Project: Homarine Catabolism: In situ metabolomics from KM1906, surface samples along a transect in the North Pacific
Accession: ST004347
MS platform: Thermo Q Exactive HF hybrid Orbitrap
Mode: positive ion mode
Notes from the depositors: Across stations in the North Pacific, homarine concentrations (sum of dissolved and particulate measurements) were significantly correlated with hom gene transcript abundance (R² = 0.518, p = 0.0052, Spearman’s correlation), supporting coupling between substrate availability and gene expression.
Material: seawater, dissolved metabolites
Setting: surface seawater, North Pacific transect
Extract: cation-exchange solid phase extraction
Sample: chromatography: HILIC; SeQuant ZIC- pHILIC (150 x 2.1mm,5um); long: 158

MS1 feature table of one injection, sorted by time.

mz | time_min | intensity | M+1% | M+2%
404.871 | 17.92 | 1.5e4 | - | -
77.039 | 17.94 | 4.1e4 | - | -
480.818 | 17.94 | 3.0e4 | - | -
425.856 | 17.94 | 2.3e4 | - | -
159.022 | 17.94 | 2.1e4 | - | -
97.051 | 17.94 | 1.9e4 | - | -
70.041 | 17.94 | 1.8e4 | - | -
144.081 | 17.94 | 1.7e4 | - | -
105.070 | 17.94 | 1.7e4 | - | -
124.051 | 17.95 | 2.4e4 | - | -
227.282 | 17.95 | 2.1e4 | - | -
368.827 | 17.95 | 2.0e4 | - | -
111.040 | 17.95 | 2.0e4 | - | -
137.057 | 17.95 | 1.7e4 | - | -
359.873 | 17.97 | 2.0e4 | - | -
86.097 | 17.97 | 1.5e4 | - | -
662.769 | 17.99 | 2.2e4 | - | -
213.077 | 17.99 | 1.8e4 | - | -
344.808 | 17.99 | 1.7e4 | - | -
107.061 | 17.99 | 1.6e4 | - | -
182.027 | 17.99 | 1.6e4 | - | -
325.886 | 18.00 | 2.2e4 | - | -
215.164 | 18.00 | 1.9e4 | - | -
75.094 | 18.00 | 1.6e4 | - | -
109.076 | 18.00 | 1.6e4 | - | -
72.045 | 18.05 | 1.5e4 | - | -
121.102 | 18.06 | 1.7e4 | - | -
338.870 | 18.06 | 1.7e4 | - | -
170.154 | 18.06 | 1.6e4 | - | -
251.985 | 18.08 | 1.5e4 | - | -
298.903 | 18.09 | 1.4e4 | - | -
212.936 | 18.11 | 1.9e4 | - | -
166.065 | 18.11 | 1.9e4 | - | -
159.149 | 18.11 | 1.7e4 | - | -
335.978 | 18.14 | 1.6e4 | - | -
469.939 | 18.16 | 3.4e4 | - | -
124.041 | 18.17 | 2.0e4 | - | -
185.154 | 18.17 | 1.6e4 | - | -
297.960 | 18.17 | 1.5e4 | - | -
125.108 | 18.19 | 1.6e4 | - | -
435.951 | 18.19 | 1.5e4 | - | -
362.929 | 18.20 | 1.8e4 | - | -
174.113 | 18.23 | 1.5e4 | - | -
178.986 | 18.27 | 2.3e4 | - | -
484.836 | 18.27 | 1.6e4 | - | -
124.050 | 18.27 | 1.6e4 | - | -
209.154 | 18.27 | 1.6e4 | - | -
381.881 | 18.27 | 1.4e4 | - | -
367.094 | 18.31 | 4.7e4 | - | -
156.991 | 18.31 | 3.9e4 | - | -
229.199 | 18.31 | 1.5e4 | - | -
408.801 | 18.33 | 4.0e4 | - | -
151.097 | 18.33 | 1.9e4 | - | -
300.928 | 18.33 | 1.8e4 | - | -
464.797 | 18.33 | 1.8e4 | - | -
179.064 | 18.33 | 1.6e4 | - | -
421.828 | 18.33 | 1.6e4 | - | -
189.113 | 18.33 | 1.5e4 | - | -
462.854 | 18.34 | 1.7e4 | - | -
437.859 | 18.34 | 1.7e4 | - | -
206.140 | 18.34 | 1.5e4 | - | -
339.903 | 18.34 | 1.5e4 | - | -
430.783 | 18.36 | 1.5e4 | - | -
143.011 | 18.36 | 1.4e4 | - | -
442.814 | 18.38 | 2.3e4 | - | -
420.832 | 18.38 | 1.8e4 | - | -
387.912 | 18.38 | 1.7e4 | - | -
67.042 | 18.38 | 1.7e4 | - | -
129.091 | 18.38 | 1.5e4 | - | -
399.846 | 18.38 | 1.5e4 | - | -
397.916 | 18.39 | 3.4e4 | - | -
103.087 | 18.39 | 2.1e4 | - | -
124.051 | 18.41 | 1.7e4 | - | -
178.036 | 18.41 | 1.5e4 | - | -
552.871 | 18.44 | 2.0e4 | - | -
456.883 | 18.44 | 1.8e4 | - | -
506.853 | 18.44 | 1.8e4 | - | -
195.138 | 18.44 | 1.4e4 | - | -
211.062 | 18.44 | 1.4e4 | - | -
402.885 | 18.47 | 3.4e4 | - | -
197.017 | 18.47 | 1.8e4 | - | -
423.869 | 18.47 | 1.7e4 | - | -
340.882 | 18.47 | 1.5e4 | - | -
184.920 | 18.48 | 1.5e4 | - | -
124.042 | 18.50 | 2.0e4 | - | -
344.892 | 18.50 | 2.0e4 | - | -
188.948 | 18.50 | 1.7e4 | - | -
353.906 | 18.50 | 1.6e4 | - | -
168.123 | 18.50 | 1.6e4 | - | -
404.859 | 18.52 | 1.8e4 | - | -
172.097 | 18.52 | 1.5e4 | - | -
140.107 | 18.53 | 1.5e4 | - | -
228.105 | 18.55 | 1.6e4 | - | -
600.850 | 18.55 | 1.4e4 | - | -
316.189 | 18.56 | 1.7e4 | - | -
335.910 | 18.56 | 1.6e4 | - | -
198.950 | 18.58 | 1.4e4 | - | -
381.881 | 18.63 | 1.8e4 | - | -
173.081 | 18.63 | 1.5e4 | - | -
178.123 | 18.64 | 1.6e4 | - | -
